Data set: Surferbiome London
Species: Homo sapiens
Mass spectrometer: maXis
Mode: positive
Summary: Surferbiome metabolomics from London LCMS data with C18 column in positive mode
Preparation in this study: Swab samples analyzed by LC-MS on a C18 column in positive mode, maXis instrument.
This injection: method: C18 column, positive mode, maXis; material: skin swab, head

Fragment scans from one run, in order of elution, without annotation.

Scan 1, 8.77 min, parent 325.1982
mz[325.1974]=1000 mz[323.1734]=230 mz[319.0553]=93 mz[311.1689]=107 mz[310.2404]=103 mz[307.2471]=188 mz[293.6790]=105 mz[293.1818]=137 mz[289.2807]=109 mz[284.3287]=81 mz[282.0941]=81 mz[279.9946]=121 mz[270.1441]=121 mz[253.1561]=97 mz[232.1301]=115 mz[213.0500]=89 mz[211.2463]=81 mz[211.1336]=113 mz[205.1941]=109 mz[197.1172]=103 mz[185.9680]=133 mz[149.0585]=95 mz[145.1049]=81 mz[145.0809]=113 mz[139.9858]=109 mz[137.0008]=107 mz[130.1640]=105 mz[86.9293]=99

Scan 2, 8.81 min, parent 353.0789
mz[353.0738]=150 mz[351.2526]=124 mz[351.2110]=1000 mz[351.1801]=329 mz[351.1550]=104 mz[351.1476]=127 mz[351.1073]=91 mz[351.0253]=104 mz[349.3142]=163 mz[334.3533]=114 mz[334.2007]=135 mz[314.3104]=135 mz[313.3188]=153 mz[311.6848]=127 mz[310.2266]=145 mz[297.1024]=117 mz[296.2943]=83 mz[296.1438]=88 mz[295.2995]=106 mz[286.3032]=122 mz[278.2944]=142 mz[271.1613]=114 mz[210.9720]=101 mz[205.0120]=153 mz[176.0576]=109 mz[131.1594]=117 mz[131.0319]=98 mz[121.0973]=122

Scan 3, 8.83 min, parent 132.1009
mz[132.1008]=1000 mz[87.0975]=182 mz[86.0951]=738

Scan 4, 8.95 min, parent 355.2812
mz[355.2829]=1000 mz[353.3082]=58 mz[353.2176]=221 mz[353.1716]=93 mz[353.0766]=105 mz[346.8738]=75 mz[339.2196]=80 mz[336.2059]=105 mz[311.2497]=113 mz[311.1655]=113 mz[303.8975]=140 mz[261.1538]=78 mz[255.2416]=83 mz[255.1283]=133 mz[253.2194]=98 mz[253.0455]=15 mz[242.8513]=113 mz[190.1004]=118 mz[184.8934]=113 mz[178.8246]=15 mz[177.0692]=65 mz[174.0954]=123 mz[161.1070]=125 mz[139.0771]=115 mz[137.0940]=158 mz[109.0968]=168 mz[87.0424]=175

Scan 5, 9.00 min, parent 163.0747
mz[163.0764]=1000 mz[147.0943]=299 mz[145.0593]=232 mz[122.0682]=282 mz[116.9443]=181 mz[111.0069]=34 mz[105.0311]=746 mz[90.9711]=90

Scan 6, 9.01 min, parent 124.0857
mz[124.0860]=1000 mz[111.0676]=19 mz[106.8945]=25 mz[105.9553]=20 mz[91.9044]=24 mz[89.1168]=21 mz[83.0598]=22

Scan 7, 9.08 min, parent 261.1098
mz[261.1103]=1000 mz[244.1168]=23 mz[227.1598]=51 mz[225.1480]=146 mz[225.1271]=81 mz[219.8730]=42 mz[219.1367]=47 mz[179.1410]=92 mz[177.2041]=22 mz[164.0267]=65 mz[161.0742]=38 mz[127.1092]=101 mz[123.1203]=55

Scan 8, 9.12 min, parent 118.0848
mz[118.1080]=164 mz[118.0835]=1000 mz[117.0625]=250 mz[116.9701]=164

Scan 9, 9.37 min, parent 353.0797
mz[353.0794]=401 mz[351.2151]=1000 mz[351.1658]=77 mz[351.1114]=93 mz[344.7415]=151 mz[335.2384]=143 mz[334.3052]=173 mz[333.2097]=126 mz[318.2433]=85 mz[309.1600]=118 mz[307.2651]=234 mz[285.2081]=176 mz[257.0681]=148 mz[255.2134]=110 mz[241.0984]=82 mz[234.1276]=110 mz[226.9535]=154 mz[219.8409]=85 mz[216.1897]=176 mz[183.0953]=179 mz[169.0212]=137 mz[165.9266]=96 mz[162.0927]=126 mz[152.0932]=176 mz[143.0983]=143 mz[109.0990]=151 mz[103.0800]=137 mz[82.9450]=104

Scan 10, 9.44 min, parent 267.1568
mz[267.1563]=1000 mz[251.1928]=135 mz[249.1426]=423 mz[232.0333]=49 mz[231.1620]=137 mz[230.1175]=70 mz[222.1071]=143 mz[213.1227]=197 mz[207.1322]=57 mz[191.0471]=102 mz[180.1108]=102 mz[164.1184]=16 mz[147.0703]=156 mz[134.0159]=121 mz[95.0797]=148 mz[80.9475]=140

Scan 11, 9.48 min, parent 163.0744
mz[163.0723]=1000 mz[145.8960]=432 mz[145.0592]=379 mz[138.9621]=39 mz[109.0717]=281 mz[107.0878]=39 mz[107.0631]=320 mz[106.0330]=366 mz[105.0332]=556

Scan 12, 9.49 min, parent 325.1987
mz[325.1982]=1000 mz[323.3406]=129 mz[323.2048]=155 mz[323.1405]=122 mz[309.2255]=49 mz[307.1805]=122 mz[281.9035]=224 mz[280.1773]=152 mz[253.1368]=125 mz[241.1193]=175 mz[237.1416]=142 mz[219.1276]=79 mz[213.0092]=92 mz[209.1594]=132 mz[188.0228]=158 mz[181.1257]=211 mz[167.0649]=109 mz[162.9742]=172 mz[156.8783]=224 mz[128.8360]=214 mz[109.1008]=238 mz[90.9748]=218 mz[87.0478]=201

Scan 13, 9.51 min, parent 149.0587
mz[149.0588]=1000 mz[138.9694]=132 mz[108.0818]=180 mz[105.0315]=144 mz[89.8993]=147

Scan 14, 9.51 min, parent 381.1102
mz[379.2207]=821 mz[379.1880]=845 mz[379.1415]=524 mz[363.3082]=869 mz[343.0379]=488 mz[341.1959]=666 mz[340.1539]=559 mz[338.1272]=702 mz[338.1136]=440 mz[337.8518]=726 mz[323.2090]=524 mz[269.8666]=547 mz[243.9399]=714 mz[231.0684]=488 mz[226.9442]=654 mz[213.0037]=488 mz[203.1265]=547 mz[182.1199]=762 mz[176.0681]=1000 mz[175.1356]=488 mz[175.0383]=619 mz[173.1158]=476 mz[136.0741]=869 mz[115.0774]=464 mz[108.9702]=726 mz[96.9183]=583 mz[90.9778]=809 mz[87.0411]=726

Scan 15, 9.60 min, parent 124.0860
mz[124.0863]=1000 mz[110.9379]=10 mz[107.0572]=9 mz[106.0906]=6 mz[105.9473]=8 mz[94.9809]=15 mz[83.0590]=15 mz[80.8939]=13

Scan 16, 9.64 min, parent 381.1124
mz[379.2768]=798 mz[379.2503]=428 mz[365.2935]=679 mz[365.1985]=714 mz[363.3140]=655 mz[362.8281]=452 mz[361.2383]=679 mz[345.2540]=619 mz[339.1536]=512 mz[335.9288]=464 mz[333.2055]=548 mz[321.3745]=845 mz[268.8453]=512 mz[244.9249]=667 mz[223.1420]=750 mz[218.9160]=583 mz[203.1235]=667 mz[203.0725]=417 mz[198.8653]=524 mz[180.1001]=1000 mz[177.0559]=643 mz[176.0654]=655 mz[175.9572]=809 mz[162.0140]=667 mz[142.1200]=595 mz[133.0877]=786 mz[120.9922]=560 mz[105.0325]=583

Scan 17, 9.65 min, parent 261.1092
mz[261.1107]=1000 mz[255.1585]=79 mz[243.1638]=49 mz[231.1102]=51 mz[225.1506]=72 mz[225.1118]=76 mz[220.1675]=89 mz[217.1383]=55 mz[214.1421]=52 mz[207.1419]=44 mz[205.1425]=82 mz[203.1006]=118 mz[202.0933]=36 mz[201.1139]=53 mz[179.0556]=64 mz[173.8669]=70 mz[168.8966]=77 mz[168.0838]=69 mz[164.0162]=8 mz[161.0966]=33 mz[134.9839]=55 mz[134.0133]=62 mz[127.1089]=76 mz[93.0053]=20 mz[92.9880]=61

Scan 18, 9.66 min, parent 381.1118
mz[379.2491]=340 mz[379.2109]=1000 mz[374.9990]=580 mz[374.9605]=410 mz[363.3314]=590 mz[338.1105]=530 mz[335.2801]=560 mz[333.2014]=370 mz[312.0773]=360 mz[312.0457]=290 mz[310.8354]=610 mz[306.1674]=380 mz[303.1558]=460 mz[286.2253]=450 mz[281.1729]=480 mz[268.1576]=450 mz[263.1875]=400 mz[239.1263]=410 mz[232.0722]=410 mz[227.9511]=570 mz[203.2536]=420 mz[203.1321]=460 mz[176.0625]=320 mz[173.1573]=690 mz[165.0770]=580 mz[121.1014]=560 mz[112.8955]=520 mz[90.9767]=590

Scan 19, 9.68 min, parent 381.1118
mz[379.2127]=696 mz[379.1860]=870 mz[379.1723]=1000 mz[366.2254]=565 mz[363.3060]=840 mz[361.2363]=855 mz[343.2592]=942 mz[338.1006]=594 mz[335.2083]=667 mz[335.1610]=609 mz[334.3063]=478 mz[325.2100]=826 mz[322.8341]=464 mz[321.2360]=652 mz[315.1867]=638 mz[269.1554]=942 mz[243.1211]=507 mz[217.0820]=754 mz[203.1352]=739 mz[184.9774]=565 mz[179.0694]=667 mz[176.0340]=855 mz[159.1100]=783 mz[149.1364]=1000 mz[145.0835]=942 mz[144.1130]=754 mz[116.1141]=884 mz[90.9750]=652

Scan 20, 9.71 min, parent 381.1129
mz[379.2135]=474 mz[379.1393]=673 mz[365.2877]=569 mz[364.3233]=516 mz[363.3038]=1000 mz[339.2102]=589 mz[339.1134]=495 mz[335.2714]=474 mz[321.1303]=484 mz[314.0102]=505 mz[297.1688]=579 mz[288.1000]=684 mz[267.1870]=495 mz[254.0785]=505 mz[252.0515]=621 mz[208.9021]=537 mz[195.1249]=642 mz[177.1096]=474 mz[177.0700]=474 mz[175.0364]=653 mz[158.9577]=516 mz[149.0689]=516 mz[138.9114]=684 mz[113.0652]=579 mz[104.0088]=642 mz[101.0645]=737 mz[89.0573]=495 mz[87.0409]=768

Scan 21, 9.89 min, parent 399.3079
mz[399.3059]=1000 mz[397.2939]=149 mz[397.2621]=124 mz[383.3371]=37 mz[379.3041]=51 mz[370.2761]=67 mz[361.2737]=37 mz[361.1718]=25 mz[355.3166]=131 mz[354.9803]=143 mz[352.7965]=103 mz[339.6957]=32 mz[338.1697]=103 mz[332.1904]=94 mz[331.8898]=147 mz[331.1731]=87 mz[329.1901]=117 mz[314.8300]=76 mz[285.1506]=78 mz[284.8654]=41 mz[270.9583]=80 mz[264.8449]=117 mz[261.1088]=97 mz[243.2077]=110 mz[232.8121]=87 mz[205.0775]=97 mz[175.0383]=106 mz[158.0285]=69

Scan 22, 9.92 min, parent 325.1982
mz[325.1991]=1000 mz[323.1765]=120 mz[323.1430]=304 mz[311.1688]=244 mz[310.3068]=156 mz[309.1139]=240 mz[307.2434]=124 mz[286.2087]=148 mz[261.9026]=44 mz[256.9910]=60 mz[226.9500]=192 mz[216.9147]=156 mz[203.1801]=228 mz[191.0662]=284 mz[190.9315]=288 mz[190.0125]=304 mz[158.9616]=244 mz[124.0927]=160 mz[121.0600]=200 mz[90.9768]=160 mz[83.0607]=216

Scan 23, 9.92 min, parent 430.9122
mz[429.3643]=196 mz[429.3114]=621 mz[429.2603]=192 mz[428.2684]=214 mz[415.2462]=411 mz[365.0996]=250 mz[363.7714]=179 mz[362.9267]=183 mz[303.1595]=290 mz[295.1010]=245 mz[285.8524]=219 mz[285.1235]=228 mz[283.1366]=281 mz[261.1054]=245 mz[250.8965]=179 mz[249.1802]=290 mz[241.0022]=170 mz[228.9548]=210 mz[226.9807]=290 mz[226.9498]=1000 mz[202.9507]=188 mz[176.0679]=179 mz[159.9659]=232 mz[158.9593]=464 mz[157.1001]=237 mz[147.0147]=183 mz[135.0094]=317 mz[90.9731]=692

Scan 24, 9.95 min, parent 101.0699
mz[101.0684]=1000 mz[80.9402]=17

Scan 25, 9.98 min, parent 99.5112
mz[98.0047]=188 mz[97.0292]=201 mz[97.0089]=777 mz[96.0088]=669 mz[89.0000]=182 mz[88.9801]=92 mz[88.0026]=519 mz[87.0026]=1000 mz[82.9957]=104 mz[78.9977]=97 mz[77.9956]=108

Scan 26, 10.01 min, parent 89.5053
mz[88.0019]=54 mz[87.0027]=1000 mz[79.0162]=103 mz[77.9972]=50

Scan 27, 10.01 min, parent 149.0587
mz[149.0585]=1000 mz[141.9629]=62 mz[132.9961]=67 mz[131.9727]=122 mz[130.9666]=92 mz[130.0099]=102 mz[118.9413]=73 mz[116.9896]=66 mz[116.9696]=122 mz[115.0113]=46 mz[113.9600]=262 mz[108.9536]=73 mz[106.9358]=90 mz[105.0325]=333 mz[97.9652]=74 mz[90.9446]=23 mz[90.9010]=182 mz[89.9408]=56
